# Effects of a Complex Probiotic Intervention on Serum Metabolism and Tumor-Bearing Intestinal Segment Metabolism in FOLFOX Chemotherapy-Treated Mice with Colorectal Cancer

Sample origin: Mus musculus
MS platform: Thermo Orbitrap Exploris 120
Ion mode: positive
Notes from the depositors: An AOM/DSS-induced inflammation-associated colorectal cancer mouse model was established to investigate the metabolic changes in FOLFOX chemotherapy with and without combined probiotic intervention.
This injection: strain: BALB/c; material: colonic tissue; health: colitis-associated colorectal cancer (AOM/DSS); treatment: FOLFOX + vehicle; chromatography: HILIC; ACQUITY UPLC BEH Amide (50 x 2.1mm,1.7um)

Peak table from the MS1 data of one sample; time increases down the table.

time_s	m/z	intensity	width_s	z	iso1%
33	128.143	5.5e5	7	-	-
33	531.309	5.3e5	5	-	-
33	88.076	5.2e5	8	-	-
33	517.330	4.9e5	5	-	-
33	140.118	4.6e5	7	-	-
33	396.274	4.6e5	5	-	-
33	424.306	3.9e5	2	-	-
33	175.050	3.9e5	3	-	-
33	363.253	3.8e5	3	-	-
33	103.131	3.6e5	16	-	-
33	807.637	3.3e5	8	-	-
33	281.106	2.9e5	3	-	-
33	114.091	2.7e5	6	-	-
33	87.055	2.5e5	5	-	-
33	809.649	2.5e5	5	-	-
33	422.289	2.3e5	7	-	-
33	501.307	1.7e5	4	-	-
33	177.087	2.5e6	3	-	-
33	813.683	1.9e6	5	1	44
33	177.065	1.9e6	5	-	-
33	90.178	1.3e6	4	-	-
33	175.144	9.3e5	3	-	-
33	201.123	6.5e5	2	-	-
33	705.589	6.0e5	3	1	59
33	129.066	5.7e5	6	-	-
33	731.606	5.6e5	3	-	-
33	345.242	4.7e5	3	-	-
33	231.134	4.5e5	7	-	-
33	242.284	4.2e5	3	-	-
33	127.086	3.8e5	4	-	-
33	446.399	3.3e5	4	-	-
33	130.159	3.2e5	17	-	-
33	729.593	3.1e5	2	-	-
33	456.404	3.0e5	3	-	-
33	482.422	3.0e5	3	-	-
33	142.035	1.9e5	11	-	-
33	179.118	1.8e5	10	-	-
34	476.306	2.2e6	3	1	27
34	88.066	2.1e6	3	-	-
34	884.613	1.8e6	3	-	-
34	87.842	1.7e6	3	-	-
34	804.591	1.4e6	3	1	65
34	250.093	1.4e6	2	-	-
34	840.587	1.4e6	3	1	77
34	89.619	1.4e6	3	-	-
34	800.555	1.3e6	3	1	42
34	520.332	1.3e6	3	-	-
34	846.638	1.3e6	3	-	-
34	890.660	1.2e6	3	-	-
34	848.656	1.1e6	3	-	-
34	844.618	1.0e6	3	-	-
34	90.957	9.8e5	2	-	-
34	88.177	9.5e5	3	-	-
34	802.574	9.0e5	2	-	-
34	87.953	7.7e5	3	-	-
34	214.252	6.5e5	4	-	-
34	703.575	6.4e5	4	1	47
34	221.113	3.8e5	3	-	-
34	480.405	3.4e5	3	-	-
35	764.558	2.6e6	3	1	46
35	788.557	2.5e6	2	-	-
35	92.845	2.3e6	3	-	-
35	87.064	2.1e6	3	-	-
35	88.290	2.1e6	3	-	-
35	85.287	1.9e6	3	-	-
35	92.510	1.7e6	3	-	-
35	872.553	1.5e6	3	1	46
35	88.401	9.7e5	3	-	-
35	92.958	9.4e5	3	-	-
35	762.543	8.6e5	4	1	65
35	92.621	8.2e5	3	-	-
35	92.286	7.9e5	3	-	-
35	770.510	5.8e5	13	1	69
35	93.069	5.6e5	3	-	-
35	93.293	5.4e5	3	-	-
35	812.505	5.3e5	3	-	-
35	564.358	5.0e5	7	-	-
35	86.172	4.2e5	2	-	-
35	497.235	4.1e5	3	-	-
35	89.955	2.6e6	4	-	-
35	824.613	1.8e6	4	1	67
35	90.290	1.8e6	3	-	-
35	846.539	1.7e6	4	1	45
35	828.550	1.5e6	5	1	74
35	822.596	1.4e6	5	1	46
35	83.394	1.2e6	4	-	-
35	821.584	1.1e6	3	-	-
35	83.170	9.0e5	5	-	-
35	93.182	8.0e5	3	-	-
35	83.618	6.9e5	5	-	-
35	842.658	5.3e5	3	-	-
35	83.282	4.2e5	3	-	-
35	202.652	3.6e5	3	-	-
35	736.524	3.1e5	4	-	-
35	83.730	2.9e5	3	-	-
36	84.286	2.5e6	5	-	-
36	772.620	2.2e6	5	1	47
36	89.731	2.1e6	4	-	-
36	738.541	2.0e6	4	1	39
36	84.510	1.7e6	6	-	-
36	80.503	1.1e6	6	-	-
36	844.523	1.1e6	5	1	63
36	84.621	7.8e5	7	-	-
36	746.510	7.4e5	6	1	58
36	85.399	6.3e5	5	-	-
36	87.624	5.8e5	6	-	-
36	80.615	4.1e5	6	-	-
36	762.481	4.0e5	6	-	-
36	88.510	3.4e5	5	-	-
36	85.511	3.4e5	3	-	-
37	800.615	1.2e6	7	1	46
37	740.558	8.1e5	6	1	49
37	722.510	6.5e5	7	-	-
37	85.395	4.8e5	3	-	-
37	195.644	3.8e5	5	-	-
37	82.509	3.6e5	5	-	-
37	90.402	2.7e5	4	-	-
37	790.536	2.5e6	9	1	50
37	822.537	2.4e6	6	1	43
37	87.624	8.6e5	7	-	-
37	87.736	4.6e5	8	-	-
37	608.382	2.9e5	8	-	-
37	757.599	2.9e5	9	-	-
37	90.291	2.8e5	5	-	-
38	824.554	2.4e6	7	1	45
38	168.065	8.1e5	15	-	-
38	788.519	6.7e5	8	1	49
38	778.535	5.9e5	8	-	-
38	82.733	4.5e5	9	-	-
38	714.544	4.5e5	7	-	-
38	312.362	3.2e5	5	-	-
38	696.493	3.0e5	5	-	-
38	82.844	2.1e5	9	-	-
38	88.062	2.0e5	3	-	-
39	758.496	2.7e6	10	-	-
39	754.535	2.0e6	9	1	62
39	184.073	1.3e6	9	-	-
39	716.557	9.9e5	10	1	46
39	82.957	6.0e5	8	-	-
39	86.728	5.0e5	9	-	-
39	85.395	4.9e5	6	-	-
39	779.538	4.8e5	7	-	-
39	783.070	4.1e5	8	-	-
39	794.511	3.4e5	6	-	-
39	302.305	2.0e6	6	1	22
39	728.558	1.9e6	10	1	50
39	794.565	1.7e6	7	1	49
39	370.368	1.4e6	5	1	28
39	758.685	9.7e5	5	-	-
39	710.510	4.8e5	9	-	-
39	85.843	3.2e5	7	-	-
39	190.148	2.7e5	7	-	-
39	85.507	2.4e5	7	-	-
39	86.840	2.2e5	9	-	-
40	718.574	2.5e6	9	1	47
40	256.299	9.6e5	5	-	-
40	88.503	2.9e5	7	-	-
40	83.068	2.7e5	9	-	-
40	84.947	2.6e5	5	-	-
40	84.844	2.4e5	4	-	-
41	366.336	2.3e6	5	1	25
41	700.525	1.8e6	9	1	37
41	730.572	7.6e5	11	1	40
41	189.644	3.9e5	9	-	-
41	784.077	3.9e5	9	-	-
41	762.501	3.8e5	11	-	-
41	729.526	3.6e5	9	-	-
41	82.281	2.4e5	9	-	-
41	760.509	2.1e6	8	-	-
41	760.491	2.0e6	9	-	-
41	759.501	1.6e6	6	-	-
41	340.320	1.2e6	4	1	19
41	84.733	1.1e6	9	-	-
41	372.243	1.1e6	5	1	33
41	84.062	8.6e5	9	-	-
41	84.081	7.9e5	9	-	-
41	318.279	6.2e5	5	-	-
41	760.439	3.5e5	5	-	-
41	652.412	2.9e5	8	-	-
41	330.336	2.4e5	5	-	-
41	328.320	2.3e5	15	-	-
41	150.058	2.3e5	6	-	-
41	789.537	2.1e5	5	-	-
42	797.528	2.4e6	10	-	-
42	720.589	1.0e6	9	1	48
42	81.507	8.6e5	9	-	-
42	771.065	5.4e5	8	-	-
42	770.060	4.4e5	7	-	-
42	184.206	3.1e5	5	-	-
42	82.505	2.4e5	8	-	-
42	82.840	2.3e5	8	-	-
43	81.395	2.0e6	9	-	-
43	228.268	1.6e6	5	1	19
43	81.731	1.3e6	8	-	-
43	314.305	1.1e6	5	1	27
43	728.520	6.7e5	10	-	-
43	82.729	4.4e5	9	-	-
43	150.055	4.3e5	19	-	-
43	738.506	4.2e5	15	-	-
43	81.171	3.7e5	8	-	-
